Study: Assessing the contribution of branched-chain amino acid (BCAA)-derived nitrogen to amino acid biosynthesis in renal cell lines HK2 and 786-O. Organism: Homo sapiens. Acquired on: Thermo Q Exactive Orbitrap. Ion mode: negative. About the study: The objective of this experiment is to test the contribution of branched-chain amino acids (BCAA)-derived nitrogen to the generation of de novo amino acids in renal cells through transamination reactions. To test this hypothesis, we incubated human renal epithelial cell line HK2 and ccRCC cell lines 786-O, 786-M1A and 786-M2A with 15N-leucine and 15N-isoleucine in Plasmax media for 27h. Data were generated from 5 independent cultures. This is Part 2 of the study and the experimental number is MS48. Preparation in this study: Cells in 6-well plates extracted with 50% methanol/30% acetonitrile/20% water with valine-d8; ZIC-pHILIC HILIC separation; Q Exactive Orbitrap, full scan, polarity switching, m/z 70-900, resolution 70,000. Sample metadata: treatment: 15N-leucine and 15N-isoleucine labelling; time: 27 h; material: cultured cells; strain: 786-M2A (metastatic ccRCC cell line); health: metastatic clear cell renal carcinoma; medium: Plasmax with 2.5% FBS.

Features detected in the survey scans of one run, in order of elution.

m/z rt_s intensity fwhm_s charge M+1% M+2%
248.973 649 2.0e5 250 - - -
157.050 649 8.7e4 18 - - -
78.957 649 8.4e4 10 - - -
167.057 649 7.7e4 62 - - -
231.023 649 7.3e4 4 - - -
244.118 649 7.1e4 10 - - -
318.022 649 6.8e4 9 - - -
126.031 649 5.2e4 9 - - -
397.988 650 3.4e5 18 - - -
398.986 650 1.3e5 10 - - -
155.071 650 9.1e4 13 - - -
329.123 650 8.0e4 13 - - -
216.830 650 7.8e4 18 - - -
256.236 650 6.6e4 57 - - -
94.984 650 5.9e4 8 - - -
189.040 650 5.2e4 15 - - -
191.055 650 5.1e4 16 - - -
301.064 651 5.5e5 18 - - -
89.037 651 3.9e5 5 - - -
214.832 651 2.1e5 61 - - -
140.071 651 1.6e5 22 - - -
185.081 651 1.1e5 68 - - -
184.061 651 1.0e5 19 - - -
175.061 651 9.4e4 23 - - -
207.829 651 5.2e4 35 - - -
165.019 652 8.7e5 80 - - -
147.029 652 6.0e5 33 1 9 -
125.900 652 3.6e5 15 - - -
302.061 652 2.5e5 18 - - -
369.067 652 1.5e5 9 - - -
124.122 652 1.2e5 61 - - -
219.164 652 1.0e5 86 - - -
92.025 652 9.4e4 71 - - -
187.061 652 8.1e4 9 - - -
205.071 652 5.3e4 11 - - -
116.928 654 4.8e5 6 - - -
132.024 654 4.5e5 6 - - -
107.934 654 3.7e5 54 - - -
143.915 654 1.2e5 45 - - -
249.170 654 9.8e4 76 - - -
116.071 654 8.7e4 29 - - -
195.001 654 6.7e4 13 - - -
217.082 654 6.6e4 10 - - -
94.977 654 6.2e4 23 - - -
305.995 655 5.5e5 15 - - -
306.992 655 1.8e5 14 1 35 -
94.993 655 1.4e5 23 - - -
99.926 655 1.2e5 45 - - -
216.012 655 1.0e5 9 - - -
177.091 655 8.3e4 82 - - -
307.114 655 7.6e4 13 - - -
461.095 655 6.3e4 8 - - -
264.160 655 6.2e4 11 - - -
130.087 655 5.8e4 15 - - -
456.084 655 5.4e4 6 - - -
192.023 655 5.3e4 8 - - -
219.142 655 5.3e4 15 - - -
121.029 656 8.5e5 10 - - -
114.019 656 7.3e5 13 - - -
89.037 656 7.0e5 10 1 3 -
130.051 656 4.1e5 11 - - -
155.009 656 4.1e5 13 - - -
85.029 656 2.8e5 37 - - -
173.009 656 1.8e5 7 - - -
384.970 656 1.4e5 15 - - -
309.031 656 1.3e5 13 - - -
143.975 656 1.3e5 7 - - -
323.046 656 1.1e5 16 - - -
142.050 656 1.0e5 68 - - -
203.834 656 1.0e5 44 - - -
281.248 656 9.7e4 39 - - -
111.008 656 9.2e4 10 - - -
483.077 656 8.3e4 13 - - -
265.067 656 7.4e4 7 - - -
324.043 656 6.6e4 10 - - -
124.001 656 6.5e4 11 - - -
156.030 656 5.7e4 7 - - -
232.952 656 5.7e4 7 - - -
288.046 657 8.0e5 11 1 10 -
96.969 657 7.4e5 13 - - -
383.972 657 3.6e5 15 - - -
115.920 657 3.6e5 11 - - -
231.955 657 2.5e5 10 - - -
212.834 657 2.1e5 52 - - -
194.004 657 1.7e5 16 - - -
442.068 657 1.2e5 6 - - -
134.865 657 9.7e4 10 - - -
343.124 657 9.1e4 13 - - -
310.028 657 8.6e4 11 - - -
304.114 657 8.2e4 10 - - -
117.055 657 8.0e4 35 - - -
221.800 657 6.9e4 9 - - -
443.065 657 6.9e4 7 - - -
239.129 657 6.6e4 15 - - -
307.125 657 5.7e4 10 - - -
465.047 657 5.5e4 6 - - -
105.936 659 7.3e5 18 - - -
132.034 659 4.1e5 13 1 15 15
160.061 659 2.0e5 13 - - -
132.038 659 1.5e5 14 - - -
